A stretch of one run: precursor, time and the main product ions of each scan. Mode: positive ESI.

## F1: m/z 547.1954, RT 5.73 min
ProductMz;norm. int.
119.0868;5
219.2027;4
225.1522;4
233.0483;6
233.0804;10
234.0771;5
247.0927;4
337.0999;100
338.1158;14
367.9356;4
369.2268;5
403.2328;4
509.2240;4
545.3301;10

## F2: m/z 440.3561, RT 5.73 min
ProductMz;norm. int.
133.0909;14
139.0801;17
160.0297;14
173.1364;19
177.1089;18
179.1722;15
197.1061;14
229.2116;15
233.0777;15
239.0728;15
339.2166;15
378.1841;17
423.3365;100
424.3283;25

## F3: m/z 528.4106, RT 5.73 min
ProductMz;norm. int.
113.0947;17
133.0890;26
135.0894;17
177.1126;25
197.0060;16
249.0395;20
305.1090;18
335.1861;17
371.2393;16
495.3007;18
511.3894;40
512.3935;29
526.2186;21
528.4147;100

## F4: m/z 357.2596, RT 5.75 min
ProductMz;norm. int.
163.0752;20
176.1149;3
212.1128;4
225.1519;4
226.1910;3
249.0600;5
255.1416;3
263.0750;3
267.1651;4
275.2250;4
329.1976;3
341.0798;3
355.2670;10
357.2584;100

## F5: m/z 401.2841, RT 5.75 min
ProductMz;norm. int.
163.0745;9
173.1009;3
177.0426;4
195.1026;3
197.0087;4
205.0677;3
235.1392;3
280.1692;4
282.2835;16
328.2572;3
345.1441;5
381.2983;3
399.2563;5
401.2852;100

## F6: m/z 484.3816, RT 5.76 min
ProductMz;norm. int.
107.0430;28
133.0897;83
149.0613;26
177.1010;25
178.1165;30
205.0749;26
249.2550;25
308.2909;100
423.3476;25
429.3396;28
463.2929;27
467.3154;71
467.3558;91
484.3753;91

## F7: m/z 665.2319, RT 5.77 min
ProductMz;norm. int.
335.1335;1
337.1021;83
338.1063;19
339.1010;2
349.2078;1
350.9904;1
351.1177;100
352.1198;22
353.1025;2
353.1285;3
663.3337;2
663.3971;1
663.4345;3

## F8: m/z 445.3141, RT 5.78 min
ProductMz;norm. int.
114.1265;39
143.0835;45
197.1223;42
223.1708;45
233.0759;100
271.1497;42
273.1651;40
277.1472;38
328.2782;47
409.2392;44
412.2508;44
429.2831;88
443.2887;76
443.3133;53

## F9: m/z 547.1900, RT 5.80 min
ProductMz;norm. int.
105.0353;3
151.0745;3
189.1175;3
226.1192;3
233.0766;17
237.1805;3
277.1362;3
337.1036;100
338.0425;3
338.1045;17
339.0831;3
339.1073;4
545.3090;3
545.3542;8

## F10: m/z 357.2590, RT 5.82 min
ProductMz;norm. int.
105.0376;3
135.1171;3
149.0508;2
163.0743;3
167.1440;3
192.1711;2
227.0886;4
258.9658;3
319.2165;4
335.2102;4
340.2274;3
355.2560;3
355.2954;5
357.2593;100

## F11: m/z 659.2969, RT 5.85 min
ProductMz;norm. int.
277.2164;4
289.1177;5
327.2092;3
331.1555;3
337.1039;25
338.0577;3
338.0925;5
338.8970;3
345.0842;4
345.1133;7
345.1781;100
346.1813;27
374.0372;4
417.2835;3

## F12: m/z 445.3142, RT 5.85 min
ProductMz;norm. int.
105.0339;14
125.0951;12
132.1022;11
147.1171;10
159.1175;14
163.0724;16
233.0699;18
234.0837;15
258.2152;10
273.1176;10
286.0868;10
379.2956;11
427.3279;15
445.3171;100

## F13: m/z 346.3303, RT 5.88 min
ProductMz;norm. int.
149.0293;2
149.0604;3
163.0761;8
164.0750;5
179.0841;2
235.0300;2
259.2151;2
298.3193;3
310.3019;9
328.2064;2
328.3173;7
329.2183;3
329.3173;5
346.3278;100

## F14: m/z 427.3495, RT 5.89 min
ProductMz;norm. int.
181.1231;6
196.1560;7
233.1447;8
235.2137;6
241.1445;9
245.2274;9
279.1772;8
308.2308;11
308.2920;100
309.2267;10
309.2931;22
310.3031;7
421.2257;9
427.3475;75

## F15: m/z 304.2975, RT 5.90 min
ProductMz;norm. int.
91.0479;73
111.0409;42
127.0794;40
156.0739;45
164.0714;35
181.1147;25
185.0630;51
189.0590;33
212.2298;100
213.2422;55
245.1321;35
251.1597;24
285.1895;42
302.2135;45

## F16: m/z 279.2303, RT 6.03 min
ProductMz;norm. int.
95.0894;15
99.0838;8
109.1035;8
123.1169;14
137.1196;12
161.1287;9
179.1838;11
195.1281;9
199.1672;9
219.2068;11
243.1705;13
245.2255;17
263.2377;29
279.2266;100

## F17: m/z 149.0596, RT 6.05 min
ProductMz;norm. int.
105.0359;12
149.0608;100

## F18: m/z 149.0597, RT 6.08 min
ProductMz;norm. int.
105.0348;26
149.0587;100

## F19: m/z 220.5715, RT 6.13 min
ProductMz;norm. int.
105.0079;38
105.0344;100
105.1349;5
106.0243;5
143.8293;11
160.9906;21
163.0794;88
179.1528;18
192.0302;11
215.0248;19

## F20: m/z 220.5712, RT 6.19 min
ProductMz;norm. int.
105.0331;100
106.0220;3
163.0746;58
182.9674;16
197.0174;23
212.9676;11
212.9922;15
215.0251;10

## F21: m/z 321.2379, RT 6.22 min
ProductMz;norm. int.
95.0851;11
167.1538;5
168.1506;4
181.1579;6
183.1417;5
197.1525;7
225.1931;3
246.2205;4
263.2326;20
264.2331;4
281.2166;5
281.2475;8
303.2239;8
321.2376;100

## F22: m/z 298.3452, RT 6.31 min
ProductMz;norm. int.
81.0690;3
95.0849;12
107.0867;3
109.1003;7
137.1284;3
151.1112;6
166.0645;3
179.1454;4
187.0163;6
209.0648;3
257.2610;3
279.2301;29
280.2329;6
298.3466;100

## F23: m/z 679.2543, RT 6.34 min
ProductMz;norm. int.
133.0882;8
177.1135;4
247.2037;4
261.1122;4
337.1040;53
338.0691;2
338.1054;7
365.1353;100
366.1410;21
367.1431;6
381.1316;4
382.1372;3
677.3465;3
677.4478;3

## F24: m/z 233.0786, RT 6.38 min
ProductMz;norm. int.
232.8022;5
233.0171;16
233.0764;100
233.2205;11

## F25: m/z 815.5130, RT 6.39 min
ProductMz;norm. int.
124.1150;5
133.0775;6
176.0955;4
226.1135;5
249.1108;4
287.1616;5
288.1395;4
333.2159;4
465.2417;4
472.1398;5
811.5623;9
812.5244;7
813.3744;5
815.5106;100

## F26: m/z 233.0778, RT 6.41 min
ProductMz;norm. int.
105.0286;2
160.9956;6
177.0870;6
189.0406;9
215.0182;8
233.0748;100

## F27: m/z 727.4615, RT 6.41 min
ProductMz;norm. int.
221.1434;6
227.1219;6
271.1573;5
275.2061;4
280.1559;4
283.1324;4
327.1937;4
401.2074;4
413.2134;5
706.4814;4
724.4931;4
724.5263;7
725.4430;8
727.4656;100

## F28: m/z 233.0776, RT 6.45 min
ProductMz;norm. int.
105.0329;4
233.0798;100

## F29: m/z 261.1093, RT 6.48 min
ProductMz;norm. int.
143.9888;6
159.1195;4
173.1266;5
187.1540;5
194.1202;4
208.9657;5
243.1644;6
261.1061;100

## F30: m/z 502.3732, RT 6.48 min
ProductMz;norm. int.
121.0671;15
133.0827;29
169.0637;15
245.0341;15
247.1676;16
247.2027;21
248.2156;16
359.1812;37
359.2095;58
485.3508;100
486.3485;30
486.3785;19
500.2858;21
502.3789;77

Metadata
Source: Homo sapiens
Instrument: maXis
Sample: treatment: decomposition of donor body outdoors; method: reverse phase C18, positive ESI, maXis II; extract: 80% methanol; clinical group: deceased; material: skin swab
Dataset: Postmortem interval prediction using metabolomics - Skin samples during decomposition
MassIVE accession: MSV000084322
